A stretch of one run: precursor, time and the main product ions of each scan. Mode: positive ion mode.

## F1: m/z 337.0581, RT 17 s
- 279.0526 : 1.000
- 337.0566 : 0.826
- 204.0209 : 0.706
- 132.0016 : 0.560
- 146.0185 : 0.423
- 203.0738 : 0.384
- 175.0438 : 0.308
- 233.0487 : 0.277
- 178.0070 : 0.186
- 138.0519 : 0.180

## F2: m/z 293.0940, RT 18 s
- 132.0635 : 1.000
- 160.0575 : 0.279
- 114.0533 : 0.252
- 86.0598 : 0.096
- 102.0537 : 0.071
- 133.0668 : 0.064
- 88.0390 : 0.031

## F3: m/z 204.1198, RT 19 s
- 85.0283 : 1.000
- 144.1000 : 0.187
- 129.0760 : 0.121
- 204.1172 : 0.108
- 84.0783 : 0.048
- 145.1041 : 0.037
- 102.0927 : 0.036

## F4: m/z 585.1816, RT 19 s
- 160.0577 : 1.000
- 293.0933 : 0.762
- 132.0635 : 0.228
- 294.0970 : 0.104
- 161.0610 : 0.064
- 247.0888 : 0.057

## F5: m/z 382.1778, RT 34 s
- 185.0965 : 1.000
- 126.0242 : 0.152
- 186.0979 : 0.148
- 252.0686 : 0.095
- 164.9285 : 0.085
- 208.0926 : 0.073
- 109.1030 : 0.072
- 146.0556 : 0.070
- 175.9940 : 0.062
- 192.0469 : 0.061

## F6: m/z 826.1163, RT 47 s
- 622.0294 : 1.000
- 188.0696 : 0.299
- 623.0328 : 0.132
- 205.0965 : 0.063
- 189.0737 : 0.038
- 146.0595 : 0.035

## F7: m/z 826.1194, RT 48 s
- 622.0295 : 1.000
- 188.0699 : 0.293
- 623.0323 : 0.121
- 205.0951 : 0.090
- 189.0728 : 0.041

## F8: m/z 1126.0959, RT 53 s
- 188.0684 : 1.000
- 205.0966 : 0.581
- 922.0110 : 0.321
- 189.0734 : 0.228
- 227.0799 : 0.146
- 923.0222 : 0.113
- 206.0976 : 0.083
- 315.0754 : 0.076
- 249.0635 : 0.049
- 159.0871 : 0.041

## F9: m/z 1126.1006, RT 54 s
- 188.0696 : 1.000
- 205.0961 : 0.387
- 922.0098 : 0.247
- 227.0797 : 0.153
- 189.0776 : 0.090
- 206.0972 : 0.080
- 315.0757 : 0.074
- 249.0631 : 0.046
- 146.0584 : 0.039
- 923.0125 : 0.037

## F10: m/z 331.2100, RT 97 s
- 149.0604 : 1.000
- 331.2135 : 0.196
- 105.0345 : 0.163
- 150.0615 : 0.109
- 201.0423 : 0.104
- 161.0485 : 0.079
- 171.0826 : 0.074
- 243.0397 : 0.069
- 167.9726 : 0.066
- 271.0700 : 0.063

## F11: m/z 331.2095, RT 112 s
- 149.0597 : 1.000
- 331.2128 : 0.213
- 105.0365 : 0.175
- 161.0923 : 0.110
- 207.0447 : 0.109
- 329.2336 : 0.108
- 329.1932 : 0.088
- 262.0414 : 0.086
- 179.0500 : 0.080
- 271.1508 : 0.073

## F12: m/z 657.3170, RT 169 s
- 270.1450 : 1.000
- 173.0919 : 0.581
- 116.0690 : 0.297
- 320.1187 : 0.292
- 313.1505 : 0.260
- 212.1020 : 0.253
- 651.6401 : 0.243
- 155.0806 : 0.215
- 295.1365 : 0.176
- 120.0797 : 0.169

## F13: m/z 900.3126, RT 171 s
- 860.3321 : 1.000
- 860.8357 : 0.822
- 874.4282 : 0.466
- 246.1556 : 0.442
- 849.3424 : 0.394
- 861.3361 : 0.376
- 849.8458 : 0.334
- 875.4290 : 0.210
- 417.1254 : 0.196
- 861.8364 : 0.148

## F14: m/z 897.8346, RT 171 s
- 860.3328 : 1.000
- 860.8356 : 0.665
- 874.4263 : 0.643
- 849.3415 : 0.610
- 849.8442 : 0.569
- 246.1553 : 0.506
- 417.1254 : 0.289
- 875.4291 : 0.288
- 861.3337 : 0.250
- 850.3436 : 0.250

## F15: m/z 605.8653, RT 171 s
- 246.1549 : 1.000
- 579.2119 : 0.516
- 579.5438 : 0.351
- 175.1198 : 0.312
- 141.0653 : 0.283
- 561.2955 : 0.262
- 579.8840 : 0.204
- 159.0746 : 0.163
- 187.0703 : 0.160
- 490.1966 : 0.127

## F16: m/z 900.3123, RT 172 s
- 860.3332 : 1.000
- 860.8345 : 0.755
- 246.1550 : 0.539
- 874.4263 : 0.484
- 861.3370 : 0.389
- 849.3414 : 0.338
- 849.8430 : 0.323
- 875.4300 : 0.233
- 417.1248 : 0.211
- 850.3458 : 0.160

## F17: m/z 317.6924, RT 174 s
- 120.0800 : 1.000
- 285.2036 : 0.250
- 155.0842 : 0.167
- 197.1030 : 0.155
- 175.1182 : 0.153
- 158.0927 : 0.152
- 169.1060 : 0.144
- 186.1371 : 0.114
- 214.1271 : 0.112
- 268.1748 : 0.105

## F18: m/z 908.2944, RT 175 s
- 801.8741 : 1.000
- 584.1808 : 0.680
- 445.2497 : 0.562
- 175.1168 : 0.548
- 899.9227 : 0.418
- 246.1540 : 0.415
- 898.9183 : 0.400
- 868.3172 : 0.397
- 868.8223 : 0.389
- 802.3798 : 0.353

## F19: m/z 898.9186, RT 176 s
- 898.9182 : 1.000
- 217.0805 : 0.087
- 661.3260 : 0.079
- 445.2509 : 0.060
- 791.3803 : 0.054
- 790.8823 : 0.050
- 129.1012 : 0.050
- 346.1235 : 0.048
- 618.3215 : 0.046
- 318.1283 : 0.046

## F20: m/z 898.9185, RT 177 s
- 898.9177 : 1.000
- 217.0807 : 0.106
- 661.3273 : 0.075
- 129.1013 : 0.064
- 445.2514 : 0.064
- 790.8815 : 0.063
- 318.1286 : 0.059
- 244.1283 : 0.056
- 300.1179 : 0.048
- 791.3849 : 0.047

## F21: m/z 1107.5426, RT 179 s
- 1107.5404 : 1.000
- 898.9234 : 0.066
- 445.2524 : 0.038
- 412.2051 : 0.035
- 104.1064 : 0.034
- 334.1400 : 0.034
- 899.4224 : 0.032
- 790.2512 : 0.030
- 918.4036 : 0.029
- 315.0749 : 0.028

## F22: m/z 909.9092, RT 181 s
- 909.9062 : 1.000
- 802.3857 : 0.132
- 175.1169 : 0.093
- 785.8715 : 0.080
- 902.8932 : 0.067
- 585.1748 : 0.064
- 129.1022 : 0.061
- 888.4321 : 0.060
- 104.1102 : 0.057
- 584.8190 : 0.057

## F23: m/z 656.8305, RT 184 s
- 216.0966 : 1.000
- 333.1909 : 0.367
- 559.2905 : 0.282
- 181.0611 : 0.263
- 324.1559 : 0.258
- 217.0995 : 0.214
- 329.1830 : 0.173
- 199.0720 : 0.157
- 159.0904 : 0.155
- 105.0655 : 0.135

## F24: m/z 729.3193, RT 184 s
- 261.0884 : 1.000
- 233.0928 : 0.907
- 188.0719 : 0.533
- 226.1146 : 0.499
- 390.1318 : 0.358
- 395.7090 : 0.292
- 136.0709 : 0.286
- 104.0528 : 0.272
- 408.1430 : 0.257
- 505.1538 : 0.256

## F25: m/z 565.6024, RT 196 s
- 129.1014 : 1.000
- 240.1323 : 0.326
- 213.0883 : 0.247
- 262.1387 : 0.191
- 215.1366 : 0.131
- 337.0983 : 0.118
- 405.2088 : 0.115
- 102.0559 : 0.112
- 387.1721 : 0.110
- 258.1392 : 0.108

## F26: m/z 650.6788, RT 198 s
- 182.0807 : 1.000
- 239.1006 : 0.956
- 553.3016 : 0.870
- 136.0751 : 0.719
- 553.8041 : 0.619
- 193.0966 : 0.454
- 240.1311 : 0.343
- 360.2123 : 0.291
- 387.1902 : 0.254
- 165.0538 : 0.251

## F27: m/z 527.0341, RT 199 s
- 509.2467 : 1.000
- 136.0748 : 0.943
- 129.1015 : 0.347
- 510.2516 : 0.341
- 175.1176 : 0.314
- 452.2214 : 0.290
- 195.1163 : 0.283
- 240.1348 : 0.279
- 84.0853 : 0.269
- 369.1670 : 0.265

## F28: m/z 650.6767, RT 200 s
- 182.0792 : 1.000
- 553.3076 : 0.771
- 136.0745 : 0.688
- 553.8074 : 0.527
- 239.1008 : 0.498
- 165.0533 : 0.485
- 360.2173 : 0.293
- 240.1336 : 0.207
- 129.1042 : 0.203
- 193.0965 : 0.195

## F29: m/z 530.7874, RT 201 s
- 530.7863 : 1.000
- 175.1180 : 0.183
- 402.2110 : 0.133
- 237.1333 : 0.109
- 389.1791 : 0.103
- 195.1099 : 0.103
- 158.0946 : 0.102
- 522.2742 : 0.094
- 521.7827 : 0.089
- 245.1274 : 0.089

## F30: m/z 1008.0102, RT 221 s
- 1008.0079 : 1.000
- 367.0177 : 0.200
- 679.3568 : 0.175
- 657.3242 : 0.156
- 216.0945 : 0.130
- 368.0299 : 0.110
- 346.1989 : 0.104
- 649.3384 : 0.098
- 779.8719 : 0.095
- 371.1976 : 0.089

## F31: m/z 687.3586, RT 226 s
- 535.2883 : 1.000
- 213.0861 : 0.412
- 480.2634 : 0.407
- 326.1707 : 0.368
- 536.2874 : 0.320
- 169.1315 : 0.271
- 298.1199 : 0.221
- 197.1261 : 0.204
- 185.0908 : 0.181
- 634.3489 : 0.164

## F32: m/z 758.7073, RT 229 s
- 216.0975 : 1.000
- 242.1489 : 0.226
- 329.1815 : 0.200
- 105.0661 : 0.195
- 227.1008 : 0.166
- 324.1534 : 0.155
- 199.0707 : 0.149
- 258.1067 : 0.141
- 565.2604 : 0.130
- 181.0588 : 0.115

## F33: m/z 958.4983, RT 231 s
- 958.4969 : 1.000
- 827.4055 : 0.345
- 300.1698 : 0.275
- 810.3751 : 0.264
- 714.3230 : 0.201
- 697.2964 : 0.200
- 399.1972 : 0.185
- 828.4079 : 0.178
- 272.1760 : 0.175
- 530.2927 : 0.158

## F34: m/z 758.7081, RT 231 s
- 216.0975 : 1.000
- 329.1790 : 0.367
- 105.0672 : 0.208
- 199.0738 : 0.188
- 371.1925 : 0.163
- 258.1077 : 0.154
- 638.3335 : 0.137
- 324.1559 : 0.132
- 197.1264 : 0.131
- 242.1492 : 0.129

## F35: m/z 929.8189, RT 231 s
- 216.0953 : 1.000
- 657.3162 : 0.613
- 329.1799 : 0.545
- 327.2122 : 0.465
- 586.2863 : 0.354
- 371.1920 : 0.300
- 258.1098 : 0.278
- 242.1514 : 0.272
- 638.3246 : 0.230
- 329.1491 : 0.206

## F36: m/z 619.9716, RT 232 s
- 540.0054 : 1.000
- 477.9884 : 0.379
- 558.0163 : 0.318
- 475.9926 : 0.240
- 393.9682 : 0.192
- 455.9873 : 0.156
- 413.9743 : 0.134
- 415.9698 : 0.131
- 351.9596 : 0.077
- 331.9544 : 0.069

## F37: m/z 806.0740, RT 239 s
- 344.1805 : 1.000
- 215.1374 : 0.631
- 444.1683 : 0.449
- 187.1434 : 0.413
- 655.2743 : 0.333
- 547.2717 : 0.310
- 546.7759 : 0.254
- 457.2646 : 0.228
- 768.3582 : 0.227
- 426.1620 : 0.118

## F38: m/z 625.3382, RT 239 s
- 622.0283 : 1.000
- 623.0325 : 0.319
- 540.0046 : 0.121
- 477.9886 : 0.055
- 558.0156 : 0.045
- 393.9720 : 0.037
- 541.0105 : 0.036

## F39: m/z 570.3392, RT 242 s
- 184.0714 : 1.000
- 104.1083 : 0.159
- 570.3381 : 0.103
- 185.0778 : 0.092
- 452.2384 : 0.092
- 534.3195 : 0.083
- 552.3273 : 0.050
- 517.3182 : 0.048
- 258.1073 : 0.039
- 534.1883 : 0.031

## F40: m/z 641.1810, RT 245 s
- 641.1789 : 1.000
- 605.2012 : 0.073
- 184.0683 : 0.072
- 169.1323 : 0.051
- 331.1367 : 0.046
- 159.0877 : 0.045
- 93.0131 : 0.041
- 216.0915 : 0.038
- 511.9029 : 0.037
- 157.0831 : 0.036

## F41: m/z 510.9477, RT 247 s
- 287.1447 : 1.000
- 304.1706 : 0.583
- 159.0875 : 0.541
- 130.0633 : 0.414
- 417.2528 : 0.397
- 502.3450 : 0.277
- 175.1154 : 0.272
- 400.2280 : 0.254
- 389.2628 : 0.241
- 160.0895 : 0.199

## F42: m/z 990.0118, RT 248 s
- 990.0115 : 1.000
- 644.0065 : 0.093
- 228.0925 : 0.058
- 175.1173 : 0.057
- 271.1665 : 0.049
- 204.0850 : 0.042
- 934.0009 : 0.039
- 981.0186 : 0.037
- 387.0941 : 0.035
- 630.4642 : 0.032

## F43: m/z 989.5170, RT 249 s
- 989.5164 : 1.000
- 908.7211 : 0.115
- 644.0126 : 0.108
- 981.0225 : 0.102
- 529.6559 : 0.089
- 204.0835 : 0.087
- 583.2905 : 0.078
- 257.1288 : 0.077
- 500.2646 : 0.070
- 986.9843 : 0.065

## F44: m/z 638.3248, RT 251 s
- 201.1219 : 1.000
- 246.1055 : 0.221
- 129.1004 : 0.181
- 228.0966 : 0.172
- 229.1142 : 0.163
- 243.1332 : 0.139
- 373.1660 : 0.130
- 187.1455 : 0.127
- 341.1779 : 0.120
- 156.1008 : 0.120

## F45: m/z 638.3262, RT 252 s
- 201.1209 : 1.000
- 341.1772 : 0.184
- 129.1014 : 0.174
- 229.1180 : 0.125
- 312.1524 : 0.123
- 228.0959 : 0.120
- 373.1717 : 0.111
- 244.1268 : 0.110
- 187.1402 : 0.099
- 504.2692 : 0.086

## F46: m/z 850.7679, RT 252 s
- 201.1203 : 1.000
- 850.7695 : 0.353
- 229.1143 : 0.225
- 454.2635 : 0.179
- 784.0035 : 0.173
- 341.1822 : 0.155
- 411.1969 : 0.112
- 243.1311 : 0.109
- 202.1252 : 0.106
- 169.0951 : 0.098

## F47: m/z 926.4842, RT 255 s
- 923.0054 : 1.000
- 926.4790 : 0.558
- 201.1214 : 0.523
- 922.0071 : 0.304
- 924.0103 : 0.252
- 229.1161 : 0.112
- 399.1861 : 0.102
- 454.2686 : 0.101
- 200.1016 : 0.100
- 297.1816 : 0.097

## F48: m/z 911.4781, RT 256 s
- 846.4278 : 1.000
- 845.9335 : 0.740
- 245.1831 : 0.667
- 911.4758 : 0.621
- 228.0978 : 0.503
- 845.4141 : 0.493
- 159.0892 : 0.419
- 864.4589 : 0.402
- 902.9719 : 0.310
- 415.1529 : 0.307

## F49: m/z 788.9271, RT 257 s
- 732.4374 : 1.000
- 723.3770 : 0.446
- 506.2714 : 0.401
- 159.0897 : 0.389
- 733.4412 : 0.358
- 667.3448 : 0.331
- 175.1078 : 0.295
- 245.1832 : 0.265
- 780.4283 : 0.247
- 619.3565 : 0.244

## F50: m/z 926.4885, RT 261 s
- 923.0172 : 1.000
- 924.0154 : 0.281
- 922.0114 : 0.223
- 926.4910 : 0.215
- 201.1258 : 0.170
- 341.1728 : 0.099
- 229.1171 : 0.079
- 474.2216 : 0.079
- 522.2917 : 0.073
- 244.1242 : 0.064

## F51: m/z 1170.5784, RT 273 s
- 252.1334 : 1.000
- 651.3097 : 0.900
- 399.1999 : 0.876
- 1052.0156 : 0.760
- 371.2117 : 0.599
- 818.4092 : 0.578
- 652.3094 : 0.427
- 1051.5149 : 0.367
- 972.4858 : 0.303
- 400.2100 : 0.283

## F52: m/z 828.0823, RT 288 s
- 258.1443 : 1.000
- 426.2343 : 0.371
- 812.4157 : 0.368
- 169.0967 : 0.324
- 240.1333 : 0.262
- 159.0770 : 0.262
- 683.3762 : 0.238
- 234.1221 : 0.238
- 129.1003 : 0.230
- 499.2527 : 0.229

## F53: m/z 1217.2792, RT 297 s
- 217.1167 : 1.000
- 864.4028 : 0.377
- 763.3577 : 0.360
- 1211.5957 : 0.359
- 1140.5492 : 0.325
- 977.4780 : 0.252
- 676.3274 : 0.251
- 547.2850 : 0.244
- 460.2505 : 0.240
- 865.3986 : 0.195

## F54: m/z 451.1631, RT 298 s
- 331.1317 : 1.000
- 175.0150 : 0.860
- 395.1016 : 0.347
- 165.0286 : 0.283
- 231.0758 : 0.269
- 313.1205 : 0.253
- 377.0927 : 0.246
- 332.1340 : 0.222
- 135.0194 : 0.165
- 339.0364 : 0.162

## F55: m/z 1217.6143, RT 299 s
- 217.1176 : 1.000
- 763.3553 : 0.578
- 864.4041 : 0.507
- 1140.5531 : 0.447
- 373.2191 : 0.379
- 547.2839 : 0.377
- 1211.5956 : 0.358
- 460.2495 : 0.307
- 977.4930 : 0.284
- 1141.5613 : 0.227

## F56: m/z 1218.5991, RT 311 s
- 258.1431 : 1.000
- 812.4112 : 0.391
- 120.0801 : 0.333
- 1039.5374 : 0.314
- 516.1724 : 0.309
- 385.1333 : 0.306
- 426.2306 : 0.281
- 367.1252 : 0.257
- 440.1760 : 0.256
- 213.0843 : 0.241

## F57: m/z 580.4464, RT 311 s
- 201.1225 : 1.000
- 129.1010 : 0.786
- 215.1383 : 0.304
- 244.1263 : 0.241
- 505.3137 : 0.230
- 187.1413 : 0.199
- 184.0703 : 0.197
- 173.1271 : 0.176
- 454.2680 : 0.174
- 120.0809 : 0.162

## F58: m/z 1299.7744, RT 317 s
- 567.2000 : 1.000
- 258.1465 : 0.769
- 385.1359 : 0.377
- 698.2446 : 0.362
- 426.2361 : 0.328
- 270.1036 : 0.310
- 355.1203 : 0.306
- 120.0816 : 0.297
- 213.0880 : 0.286
- 568.2089 : 0.269

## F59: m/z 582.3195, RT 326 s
- 184.0713 : 1.000
- 104.1085 : 0.285
- 201.1221 : 0.203
- 240.1308 : 0.181
- 110.0724 : 0.120
- 187.1407 : 0.114
- 246.1082 : 0.112
- 566.3180 : 0.107
- 86.0973 : 0.094
- 582.3224 : 0.093

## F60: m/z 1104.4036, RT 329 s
- 516.2657 : 1.000
- 217.0815 : 0.895
- 411.2223 : 0.555
- 169.0974 : 0.543
- 259.0903 : 0.456
- 367.1948 : 0.428
- 258.1430 : 0.393
- 857.4251 : 0.336
- 726.3246 : 0.325
- 244.0954 : 0.308

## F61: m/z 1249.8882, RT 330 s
- 567.2054 : 1.000
- 258.1438 : 0.549
- 120.0803 : 0.344
- 549.1932 : 0.317
- 568.2082 : 0.283
- 270.1081 : 0.273
- 812.4177 : 0.246
- 426.2333 : 0.225
- 698.2449 : 0.218
- 385.1341 : 0.212

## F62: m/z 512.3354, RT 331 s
- 512.3353 : 1.000
- 184.0718 : 0.021
- 494.3215 : 0.018
- 400.8782 : 0.010
- 496.3065 : 0.009
- 405.2327 : 0.009
- 441.1431 : 0.008
- 177.1241 : 0.008
- 244.0986 : 0.008
- 365.1714 : 0.008

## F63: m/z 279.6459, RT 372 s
- 184.0717 : 1.000
- 124.9991 : 0.506
- 216.9776 : 0.371
- 190.9605 : 0.315
- 240.0978 : 0.268
- 172.9515 : 0.151
- 181.0250 : 0.142
- 136.9322 : 0.126
- 198.9688 : 0.120
- 166.0621 : 0.116

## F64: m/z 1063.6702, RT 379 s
- 520.3381 : 1.000
- 544.3380 : 0.948
- 184.0721 : 0.375
- 1063.6689 : 0.334
- 545.3413 : 0.257
- 521.3415 : 0.252
- 104.1072 : 0.151
- 542.3204 : 0.071
- 502.3283 : 0.054
- 546.3436 : 0.045

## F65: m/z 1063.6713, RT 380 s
- 520.3381 : 1.000
- 544.3382 : 0.903
- 184.0721 : 0.452
- 521.3414 : 0.266
- 545.3414 : 0.258
- 1063.6698 : 0.227
- 104.1071 : 0.207
- 542.3198 : 0.174
- 483.2465 : 0.081
- 543.3232 : 0.061

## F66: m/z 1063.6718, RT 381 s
- 520.3384 : 1.000
- 544.3378 : 0.871
- 542.3206 : 0.752
- 184.0719 : 0.597
- 483.2471 : 0.369
- 104.1071 : 0.345
- 521.3411 : 0.283
- 545.3395 : 0.213
- 543.3251 : 0.212
- 1063.6663 : 0.208

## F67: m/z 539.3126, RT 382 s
- 483.2464 : 1.000
- 104.1074 : 0.243
- 184.0728 : 0.231
- 337.2725 : 0.157
- 146.9820 : 0.094
- 484.2546 : 0.060
- 439.2215 : 0.036

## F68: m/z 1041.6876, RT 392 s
- 496.3387 : 1.000
- 546.3544 : 0.978
- 184.0722 : 0.369
- 1041.6863 : 0.321
- 547.3574 : 0.259
- 497.3423 : 0.232
- 104.1073 : 0.135
- 548.3613 : 0.052
- 478.3285 : 0.052
- 528.3448 : 0.048

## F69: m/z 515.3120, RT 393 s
- 459.2472 : 1.000
- 313.2722 : 0.274
- 104.1073 : 0.227
- 146.9807 : 0.115
- 478.3270 : 0.090
- 460.2508 : 0.058
- 216.9772 : 0.035
- 184.0725 : 0.030

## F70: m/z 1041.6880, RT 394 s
- 496.3387 : 1.000
- 546.3547 : 0.957
- 184.0727 : 0.440
- 547.3586 : 0.244
- 1041.6873 : 0.240
- 497.3418 : 0.240
- 104.1072 : 0.198
- 518.3204 : 0.056
- 528.3456 : 0.055
- 548.3632 : 0.054

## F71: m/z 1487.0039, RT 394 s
- 496.3395 : 1.000
- 991.6705 : 0.398
- 497.3418 : 0.210
- 992.6783 : 0.198
- 184.0729 : 0.097
- 104.1082 : 0.081
- 993.6833 : 0.060
- 518.3215 : 0.049
- 599.4415 : 0.042
- 498.3447 : 0.040

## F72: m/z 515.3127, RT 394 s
- 459.2474 : 1.000
- 313.2728 : 0.264
- 104.1071 : 0.252
- 146.9805 : 0.158
- 478.3282 : 0.073
- 460.2517 : 0.042
- 184.0724 : 0.037

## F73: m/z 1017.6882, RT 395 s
- 184.0725 : 1.000
- 496.3389 : 0.649
- 522.3541 : 0.448
- 1017.6873 : 0.197
- 497.3424 : 0.149
- 523.3574 : 0.111
- 185.0748 : 0.066
- 104.1067 : 0.057
- 518.3212 : 0.052
- 478.3290 : 0.034

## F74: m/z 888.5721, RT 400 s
- 544.3368 : 1.000
- 485.2628 : 0.685
- 545.3392 : 0.262
- 104.1074 : 0.172
- 486.2673 : 0.156
- 546.3419 : 0.047

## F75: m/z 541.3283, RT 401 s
- 485.2628 : 1.000
- 104.1074 : 0.246
- 339.2883 : 0.210
- 146.9806 : 0.147
- 486.2655 : 0.092
- 504.3441 : 0.073
- 184.0723 : 0.049
- 475.2137 : 0.043
- 541.3257 : 0.036

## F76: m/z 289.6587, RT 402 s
- 184.0726 : 1.000
- 256.0026 : 0.482
- 216.9773 : 0.444
- 214.9390 : 0.390
- 104.1055 : 0.314
- 124.9994 : 0.279
- 237.9927 : 0.266
- 190.9608 : 0.237
- 167.0234 : 0.184
- 196.9296 : 0.170

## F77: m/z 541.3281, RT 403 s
- 485.2632 : 1.000
- 104.1074 : 0.218
- 339.2889 : 0.162
- 146.9820 : 0.135
- 184.0726 : 0.059
- 486.2675 : 0.054
- 504.3423 : 0.048
- 441.2338 : 0.037
- 86.0981 : 0.032

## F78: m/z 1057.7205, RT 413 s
- 548.3698 : 1.000
- 508.3739 : 0.824
- 510.3579 : 0.522
- 184.0719 : 0.480
- 509.3799 : 0.427
- 549.3718 : 0.336
- 104.1063 : 0.335
- 1057.7250 : 0.139
- 1055.7355 : 0.112
- 530.3541 : 0.101

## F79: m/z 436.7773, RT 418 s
- 367.1930 : 1.000
- 184.0724 : 0.378
- 340.3187 : 0.370
- 163.0158 : 0.267
- 283.2662 : 0.139
- 385.2078 : 0.132
- 166.0588 : 0.096
- 124.9985 : 0.084
- 368.1946 : 0.082
- 181.0229 : 0.070

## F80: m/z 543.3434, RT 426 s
- 487.2783 : 1.000
- 340.3198 : 0.639
- 341.3076 : 0.555
- 146.9799 : 0.344
- 283.2631 : 0.273
- 104.1081 : 0.151
- 284.2650 : 0.115
- 102.0918 : 0.085
- 541.4309 : 0.069
- 488.2852 : 0.068

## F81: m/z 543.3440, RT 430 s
- 487.2786 : 1.000
- 341.3043 : 0.201
- 104.1075 : 0.191
- 146.9812 : 0.121
- 488.2814 : 0.079
- 506.3591 : 0.057

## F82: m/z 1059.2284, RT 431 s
- 524.3709 : 1.000
- 546.3526 : 0.790
- 525.3738 : 0.284
- 487.2785 : 0.240
- 184.0727 : 0.228
- 547.3552 : 0.210
- 104.1073 : 0.200
- 1047.7355 : 0.195
- 1048.7375 : 0.104
- 488.2820 : 0.072

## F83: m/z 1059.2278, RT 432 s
- 524.3702 : 1.000
- 546.3511 : 0.762
- 525.3736 : 0.290
- 487.2780 : 0.230
- 184.0716 : 0.215
- 547.3564 : 0.207
- 104.1075 : 0.196
- 1047.7343 : 0.162
- 1048.7380 : 0.103
- 488.2843 : 0.065

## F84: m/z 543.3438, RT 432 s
- 487.2783 : 1.000
- 341.3039 : 0.194
- 104.1074 : 0.193
- 146.9811 : 0.123
- 488.2820 : 0.068
- 506.3600 : 0.059

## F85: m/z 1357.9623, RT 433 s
- 184.0723 : 1.000
- 524.3702 : 0.574
- 834.6009 : 0.399
- 835.6055 : 0.205
- 1357.9635 : 0.201
- 525.3749 : 0.130
- 185.0750 : 0.068
- 104.1072 : 0.063
- 836.6091 : 0.054
- 546.3502 : 0.052

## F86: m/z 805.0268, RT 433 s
- 184.0731 : 1.000
- 487.2785 : 0.335
- 546.3481 : 0.282
- 104.1072 : 0.242
- 146.9792 : 0.136
- 547.3576 : 0.124
- 543.3403 : 0.113
- 749.5076 : 0.084
- 543.8458 : 0.065
- 625.5233 : 0.062

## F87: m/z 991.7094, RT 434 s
- 524.3703 : 1.000
- 184.0724 : 0.353
- 525.3741 : 0.301
- 546.3496 : 0.088
- 104.1073 : 0.083
- 506.3535 : 0.078
- 526.3766 : 0.067

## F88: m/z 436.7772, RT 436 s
- 367.1929 : 1.000
- 184.0708 : 0.298
- 368.1985 : 0.182
- 385.2000 : 0.176
- 163.0175 : 0.090
- 369.2072 : 0.084
- 125.0032 : 0.082
- 104.9986 : 0.070
- 359.2448 : 0.065
- 113.0957 : 0.055

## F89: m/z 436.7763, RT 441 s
- 367.1929 : 1.000
- 184.0730 : 0.554
- 163.0141 : 0.198
- 86.0989 : 0.181
- 385.2025 : 0.169
- 368.2017 : 0.165
- 124.9983 : 0.139
- 256.0019 : 0.059
- 267.0839 : 0.056
- 264.2686 : 0.055

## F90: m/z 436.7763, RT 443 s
- 367.1927 : 1.000
- 184.0718 : 0.578
- 125.0005 : 0.338
- 368.1953 : 0.206
- 163.0134 : 0.112
- 98.9852 : 0.102
- 385.2073 : 0.089
- 369.1975 : 0.081
- 267.0880 : 0.069
- 223.0962 : 0.067

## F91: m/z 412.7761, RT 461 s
- 337.2028 : 1.000
- 319.1927 : 0.319
- 184.0738 : 0.205
- 338.2077 : 0.193
- 163.0142 : 0.185
- 355.2162 : 0.140
- 359.2440 : 0.099
- 216.9764 : 0.095
- 124.9997 : 0.094
- 86.0949 : 0.093

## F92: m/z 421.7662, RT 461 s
- 335.1620 : 1.000
- 184.0745 : 0.951
- 337.1982 : 0.658
- 86.0977 : 0.640
- 163.0126 : 0.639
- 334.1594 : 0.513
- 174.9892 : 0.507
- 203.0181 : 0.394
- 169.0139 : 0.328
- 124.9979 : 0.310

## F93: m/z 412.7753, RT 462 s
- 337.2036 : 1.000
- 319.1932 : 0.446
- 355.2146 : 0.267
- 163.0142 : 0.264
- 338.2039 : 0.181
- 124.9988 : 0.160
- 184.0738 : 0.139
- 86.0992 : 0.124
- 320.2010 : 0.096
- 109.0679 : 0.084

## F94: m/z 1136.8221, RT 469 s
- 808.5820 : 1.000
- 809.5881 : 0.400
- 749.5088 : 0.312
- 625.5167 : 0.156
- 146.9823 : 0.156
- 810.5846 : 0.118
- 750.5148 : 0.083
- 184.0757 : 0.070
- 751.5248 : 0.058
- 626.5205 : 0.056

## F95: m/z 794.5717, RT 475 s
- 184.0724 : 1.000
- 146.9813 : 0.323
- 794.5670 : 0.321
- 611.4998 : 0.279
- 735.4941 : 0.228
- 589.5194 : 0.132
- 612.5051 : 0.120
- 736.4971 : 0.102
- 185.0747 : 0.056
- 590.5192 : 0.050

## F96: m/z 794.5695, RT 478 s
- 184.0727 : 1.000
- 146.9812 : 0.133
- 794.5694 : 0.119
- 611.4992 : 0.108
- 735.4946 : 0.100
- 185.0776 : 0.063
- 736.4999 : 0.048
- 589.5223 : 0.042
- 612.5032 : 0.042

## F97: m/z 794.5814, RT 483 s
- 184.0722 : 1.000
- 146.9814 : 0.123
- 185.0752 : 0.101
- 611.4995 : 0.099
- 794.5707 : 0.098
- 735.4954 : 0.077
- 612.5015 : 0.048
- 589.5178 : 0.039
- 736.4976 : 0.031

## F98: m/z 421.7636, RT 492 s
- 184.0718 : 1.000
- 335.1629 : 0.629
- 163.0128 : 0.607
- 189.0041 : 0.493
- 203.0214 : 0.315
- 334.1657 : 0.301
- 181.0230 : 0.250
- 185.0131 : 0.250
- 130.9999 : 0.210
- 170.9955 : 0.209

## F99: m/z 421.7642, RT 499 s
- 184.0729 : 1.000
- 163.0159 : 0.896
- 189.0051 : 0.670
- 174.9901 : 0.657
- 190.9978 : 0.632
- 335.1655 : 0.616
- 124.9987 : 0.524
- 185.0101 : 0.435
- 311.2911 : 0.395
- 183.0310 : 0.390

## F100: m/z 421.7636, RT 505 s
- 184.0745 : 1.000
- 163.0146 : 0.646
- 335.1690 : 0.596
- 86.0958 : 0.380
- 334.1676 : 0.375
- 125.0002 : 0.368
- 170.9919 : 0.360
- 174.9857 : 0.281
- 181.0266 : 0.281
- 189.0045 : 0.233

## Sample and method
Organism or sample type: Mus musculus
Mass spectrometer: impact
Method: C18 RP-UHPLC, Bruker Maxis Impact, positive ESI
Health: colorectal cancer
Extract: methanol-water (1:1)
Material: caecum tissue
Dataset: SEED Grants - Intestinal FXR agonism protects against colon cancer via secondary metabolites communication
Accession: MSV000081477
